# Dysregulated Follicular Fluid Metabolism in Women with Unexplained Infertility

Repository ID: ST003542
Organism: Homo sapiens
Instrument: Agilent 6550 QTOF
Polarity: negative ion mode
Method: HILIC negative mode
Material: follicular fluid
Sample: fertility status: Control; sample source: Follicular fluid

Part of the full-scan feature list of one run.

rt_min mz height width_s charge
19.09 146.9607 5.9e2 90 -
19.09 137.0239 5.8e2 23 -
19.09 150.9818 5.7e2 109 -
19.09 121.0287 5.0e2 29 -
19.09 304.9134 3.7e2 40 -
19.11 315.8757 1.1e3 6 -
19.11 315.8314 8.9e2 6 -
19.11 244.9580 8.9e2 6 -
19.11 254.7758 7.8e2 14 -
19.11 279.8557 7.7e2 32 -
19.11 134.9876 6.8e2 11 -
19.11 338.9065 6.6e2 15 -
19.11 336.9032 4.2e2 25 -
19.11 190.8916 3.9e2 20 -
19.11 337.9103 3.1e2 4 -
19.12 211.0000 9.6e2 21 -
19.12 298.9800 5.5e2 21 -
19.12 171.0194 5.1e2 14 -
19.14 208.8650 8.3e2 15 -
19.14 254.9902 6.9e2 13 -
19.14 242.9480 5.7e2 18 -
19.14 338.9748 4.9e2 10 -
19.17 306.0749 8.1e2 19 -
19.17 281.0664 4.7e2 27 -
19.21 222.8427 8.1e2 21 -
19.21 181.8377 6.4e2 116 -
19.21 418.6059 5.9e2 7 -
19.21 267.8473 5.7e2 18 -
19.21 208.9328 5.7e2 18 -
19.21 165.9016 4.4e2 13 -
19.21 317.0968 4.0e2 14 -
19.21 255.2311 3.7e2 26 -
19.21 268.8724 3.1e2 21 -
19.22 235.9261 4.2e2 16 -
19.22 161.9466 4.0e2 7 -
19.22 222.8070 3.6e2 7 -
19.24 167.8352 1.1e3 106 -
19.24 143.8641 8.6e2 8 -
19.24 130.8848 7.1e2 10 -
19.24 263.8447 6.9e2 19 -
